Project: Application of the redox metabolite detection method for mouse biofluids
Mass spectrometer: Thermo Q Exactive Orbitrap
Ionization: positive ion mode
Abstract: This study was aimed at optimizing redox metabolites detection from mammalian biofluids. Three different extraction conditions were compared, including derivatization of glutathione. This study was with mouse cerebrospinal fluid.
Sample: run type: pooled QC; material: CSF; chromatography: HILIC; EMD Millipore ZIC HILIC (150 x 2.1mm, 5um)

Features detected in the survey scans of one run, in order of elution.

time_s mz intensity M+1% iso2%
901 108.081 2.0e4 - -
901 204.087 2.0e4 - -
901 175.131 1.8e4 - -
901 435.300 1.6e4 - -
901 129.957 1.5e4 - -
901 201.148 1.2e4 - -
903 136.076 2.1e4 - -
903 116.053 1.9e4 - -
903 761.217 1.5e4 - -
903 155.990 1.4e4 - -
903 300.904 1.2e4 - -
903 160.901 1.2e4 - -
904 185.092 2.2e4 - -
904 212.164 2.0e4 - -
904 227.127 1.9e4 - -
904 305.251 1.7e4 - -
904 194.154 1.7e4 - -
904 194.147 1.5e4 - -
904 140.118 1.5e4 - -
904 99.055 1.4e4 - -
904 184.966 1.3e4 - -
904 143.070 1.3e4 - -
904 181.086 1.1e4 - -
906 340.881 2.6e4 - -
906 154.948 2.0e4 - -
906 182.024 1.9e4 - -
906 159.157 1.8e4 - -
906 137.071 1.4e4 - -
907 154.123 1.5e4 - -
909 125.060 2.4e4 - -
909 155.118 2.2e4 - -
909 227.200 1.4e4 - -
909 613.180 1.3e4 - -
909 159.113 1.2e4 - -
910 231.159 1.5e4 - -
910 448.349 1.5e4 - -
910 137.132 1.2e4 - -
910 327.252 1.2e4 - -
910 112.039 1.1e4 - -
912 118.050 1.9e4 - -
912 116.002 1.9e4 - -
912 453.902 1.8e4 - -
912 185.165 1.8e4 - -
912 211.133 1.6e4 - -
913 125.038 3.0e4 - -
913 241.154 2.8e4 - -
913 405.299 2.4e4 - -
913 133.101 1.9e4 - -
913 144.102 1.8e4 - -
913 195.983 1.4e4 - -
913 152.100 1.3e4 - -
913 141.127 1.3e4 - -
913 465.142 1.2e4 - -
913 221.153 1.2e4 - -
913 465.376 1.0e4 - -
915 278.902 1.9e4 - -
915 212.986 1.8e4 - -
915 340.915 1.6e4 - -
915 244.190 1.5e4 - -
915 279.180 1.4e4 - -
915 620.434 1.3e4 - -
916 832.237 2.1e4 - -
916 557.245 2.1e4 - -
916 180.044 2.1e4 - -
916 164.107 1.4e4 - -
916 526.430 1.2e4 - -
916 362.211 1.2e4 - -
918 156.102 1.8e4 - -
918 234.148 1.6e4 - -
918 154.050 1.6e4 - -
918 152.071 1.6e4 - -
918 99.055 1.5e4 - -
919 183.149 2.6e4 - -
919 118.065 1.8e4 - -
919 131.107 1.8e4 - -
919 198.112 1.3e4 - -
919 261.120 1.3e4 - -
919 305.268 1.2e4 - -
921 121.040 1.8e4 - -
921 380.874 1.6e4 - -
922 166.064 2.2e4 - -
922 225.091 1.5e4 - -
924 416.373 2.6e4 - -
924 204.087 1.5e4 - -
924 230.175 1.5e4 - -
925 288.195 2.6e4 - -
925 221.074 2.0e4 - -
925 116.071 1.8e4 - -
925 109.065 1.8e4 - -
925 155.070 1.5e4 - -
925 180.964 1.3e4 - -
925 284.867 1.3e4 - -
927 337.940 1.9e4 - -
927 131.162 1.8e4 - -
927 170.154 1.6e4 - -
927 275.163 1.5e4 - -
927 438.378 1.3e4 - -
927 300.884 1.3e4 - -
929 125.037 2.2e4 - -
929 217.180 2.1e4 - -
929 572.487 1.6e4 - -
929 125.107 1.6e4 - -
929 166.098 1.3e4 - -
929 117.070 1.3e4 - -
929 175.131 1.2e4 - -
930 197.117 1.9e4 - -
930 137.060 1.7e4 - -
930 172.141 1.7e4 - -
930 227.127 1.5e4 - -
930 169.170 1.5e4 - -
930 165.127 1.2e4 - -
930 127.087 1.2e4 - -
932 327.077 2.1e4 - -
932 166.046 1.8e4 - -
932 196.126 1.2e4 - -
933 360.864 1.7e4 - -
933 143.154 1.4e4 - -
933 352.936 1.3e4 - -
933 208.938 1.2e4 - -
933 201.112 1.1e4 - -
935 269.004 1.3e4 - -
935 141.127 1.2e4 - -
936 166.107 2.1e4 - -
936 492.404 1.6e4 - -
936 202.068 1.2e4 - -
936 163.039 1.2e4 - -
938 129.127 1.9e4 - -
938 117.102 1.9e4 - -
938 155.990 1.8e4 - -
938 164.107 1.6e4 - -
938 148.025 1.2e4 - -
939 760.217 2.3e4 - -
939 550.217 2.2e4 - -
939 173.165 2.0e4 - -
939 181.159 1.8e4 - -
941 150.128 2.3e4 - -
941 557.246 2.2e4 - -
941 214.180 2.1e4 - -
941 224.185 2.0e4 - -
941 183.149 1.8e4 - -
941 370.981 1.6e4 - -
941 198.949 1.5e4 - -
942 227.200 1.7e4 - -
942 133.065 1.7e4 - -
942 359.922 1.7e4 - -
942 173.081 1.5e4 - -
942 237.185 1.4e4 - -
944 304.936 2.6e4 - -
944 96.081 1.9e4 - -
944 476.198 1.7e4 - -
944 164.920 1.4e4 - -
944 169.159 1.2e4 - -
945 686.199 2.6e4 - -
945 278.903 2.1e4 - -
945 335.944 2.0e4 - -
945 240.142 1.6e4 - -
945 448.289 1.5e4 - -
945 352.936 1.5e4 - -
947 125.038 2.4e4 - -
947 250.050 2.3e4 - -
947 448.349 1.5e4 - -
947 131.107 1.4e4 - -
948 305.251 2.5e4 - -
948 165.091 2.0e4 - -
948 155.070 1.8e4 - -
948 166.064 1.6e4 - -
948 262.165 1.4e4 - -
948 457.157 1.3e4 - -
948 159.157 1.3e4 - -
950 131.162 1.8e4 - -
950 144.043 1.8e4 - -
950 297.925 1.4e4 - -
950 154.123 1.4e4 - -
950 414.849 1.1e4 - -
951 149.096 1.6e4 - -
951 107.049 9.1e3 - -
953 91.054 2.1e4 - -
953 231.159 1.6e4 - -
953 340.267 1.5e4 - -
953 255.231 1.5e4 - -
953 185.092 1.5e4 - -
953 334.960 1.3e4 - -
954 124.097 2.2e4 - -
954 297.082 2.2e4 - -
954 219.971 1.8e4 - -
954 261.120 1.7e4 - -
954 236.172 1.6e4 - -
954 117.070 1.4e4 - -
956 121.086 2.1e4 - -
956 269.004 1.6e4 - -
956 277.957 1.4e4 - -
956 211.133 1.3e4 - -
957 283.224 1.7e4 - -
957 118.123 1.6e4 - -
957 308.279 1.3e4 - -
957 343.895 1.3e4 - -
959 111.055 1.9e4 - -
959 139.087 1.5e4 - -
959 220.133 1.4e4 - -
959 180.939 1.1e4 - -
